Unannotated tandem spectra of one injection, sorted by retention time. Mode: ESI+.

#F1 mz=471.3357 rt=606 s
135.0010[46],
147.0074[66],
159.9763[83],
191.0235[100],
198.0229[54],
205.0874[59],
212.2406[46],
216.9253[41],
226.9539[68],
233.0263[49],
248.0215[46],
259.2353[63],
279.2911[71],
302.9583[63],
325.9074[41],
334.8165[68],
338.2394[51],
411.1980[49],
431.9792[66],
469.1345[88],
469.2140[49],
469.3177[66]

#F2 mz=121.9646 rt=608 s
82.0635[23],
121.9644[100]

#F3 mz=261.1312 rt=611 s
90.9837[8],
126.0266[7],
149.0772[4],
160.1107[5],
188.0702[5],
201.1137[6],
234.1648[4],
261.1288[100]

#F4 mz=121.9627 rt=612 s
121.0757[12],
121.9664[100],
122.0619[18],
122.0959[61]

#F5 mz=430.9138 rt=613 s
87.9743[4],
90.9763[14],
98.9812[7],
133.0867[6],
148.9829[5],
151.0137[6],
195.9710[5],
196.0176[7],
197.0331[5],
212.0349[5],
217.2003[8],
221.1468[5],
226.9498[100],
311.2948[5],
336.9899[5],
348.9836[6],
428.2473[8],
428.3049[7],
429.0329[6],
429.2816[14],
429.3315[5]

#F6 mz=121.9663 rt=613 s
80.9439[7],
121.9659[100]

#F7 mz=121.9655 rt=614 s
121.0769[10],
121.9645[100],
122.0749[14],
122.0951[31]

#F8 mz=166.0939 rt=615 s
122.0717[5],
123.0956[4],
124.0867[99],
125.0694[13],
148.0815[10],
166.0962[100]

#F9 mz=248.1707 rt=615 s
80.9471[7],
124.0851[100],
125.0878[7],
148.0837[5],
162.0154[5],
205.1118[6],
206.1405[11],
246.2427[4],
248.1699[22]

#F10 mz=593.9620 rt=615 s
85.0992[44],
89.0624[52],
95.0879[82],
115.0747[52],
177.1061[50],
226.9464[76],
245.0098[53],
254.2960[48],
273.1666[60],
311.1318[61],
362.0417[48],
436.3238[48],
494.2897[71],
497.2575[47],
509.2811[56],
590.4077[71],
590.7369[89],
590.8010[52],
591.3172[66],
591.3917[100],
592.2695[55],
592.3768[66]

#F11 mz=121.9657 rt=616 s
107.0606[5],
121.9645[100]

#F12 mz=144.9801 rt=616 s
121.9652[100],
131.9613[18],
144.9809[29]

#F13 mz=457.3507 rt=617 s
100.0721[28],
134.0894[30],
137.0573[33],
148.0055[25],
187.0354[37],
188.0111[30],
226.9393[54],
230.9817[39],
247.0342[42],
254.0513[46],
265.0029[42],
271.0435[36],
289.1604[28],
303.9740[42],
322.9581[33],
387.3143[31],
398.2431[37],
411.2717[40],
415.0089[30],
416.9641[28],
454.9904[33],
455.3348[100]

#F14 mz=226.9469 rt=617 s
80.9464[6],
90.9758[100],
97.0897[10],
121.0820[5],
143.9559[5],
158.9631[25],
201.0822[4],
211.1252[5]

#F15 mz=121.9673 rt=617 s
83.0570[7],
121.9661[100]

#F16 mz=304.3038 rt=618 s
91.0552[51],
92.0556[7],
98.9207[7],
111.0795[7],
151.0120[14],
168.0352[19],
168.9969[7],
175.0398[15],
190.0159[33],
190.9960[8],
205.0943[9],
212.2399[27],
213.2371[14],
235.0193[6],
235.0443[10],
240.2644[6],
246.1363[6],
258.0020[5],
284.2905[6],
304.3031[100]

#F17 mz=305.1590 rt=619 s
80.9451[4],
87.9729[10],
91.0540[29],
104.0043[11],
104.0173[9],
138.9050[8],
139.0762[6],
148.0125[8],
168.0345[10],
169.0320[8],
170.0336[18],
170.9655[5],
190.0188[23],
191.0162[5],
212.0302[7],
213.2514[6],
245.1150[5],
246.0925[7],
255.9892[7],
258.0037[7],
303.1396[11],
305.1561[100]

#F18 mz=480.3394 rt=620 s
104.0080[37],
124.9361[77],
132.9900[20],
134.0186[21],
142.9466[39],
176.9408[28],
226.9532[46],
244.0277[21],
246.9753[21],
255.9842[21],
298.0043[20],
305.0990[20],
311.0044[29],
311.1361[100],
312.1388[21],
343.2127[21],
345.2470[35],
415.0073[18],
420.2558[24],
478.3708[31],
478.5556[31],
478.8112[20]

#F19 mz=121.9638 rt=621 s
95.0571[6],
121.9662[100]

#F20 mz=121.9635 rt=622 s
80.9364[5],
81.0647[5],
121.9651[100]

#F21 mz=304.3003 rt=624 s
82.0252[5],
90.9753[4],
91.0506[13],
113.0540[8],
125.1454[6],
147.0125[8],
168.0361[22],
168.9811[5],
171.0292[5],
190.0215[25],
212.2345[11],
219.1108[4],
244.1060[6],
258.0099[12],
260.1158[4],
276.1880[5],
304.3017[100]

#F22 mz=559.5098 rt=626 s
122.0724[57],
154.0369[80],
158.9658[64],
168.0354[100],
170.0293[100],
222.9706[57],
226.9537[70],
230.9952[68],
304.9737[55],
310.0674[59],
352.9039[55],
358.9750[66],
366.9477[59],
428.9923[61],
444.0288[57],
470.3146[55],
490.9552[70],
490.9846[57],
515.3265[93],
519.2717[57],
556.4031[70],
557.3926[59]

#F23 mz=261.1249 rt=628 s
131.0795[5],
150.0972[6],
243.0494[5],
261.1270[100]

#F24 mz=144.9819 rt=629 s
121.9653[100],
131.9602[24],
144.9803[20]

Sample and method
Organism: Homo sapiens
Instrument: maXis impact HD
Extract: 90% ethanol-water
Method: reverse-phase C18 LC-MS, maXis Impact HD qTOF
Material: stool (fecal swab)
Project: American Gut Phase 1 - Metabolomics
Keywords: human, stool, fecal, metabolome
Repository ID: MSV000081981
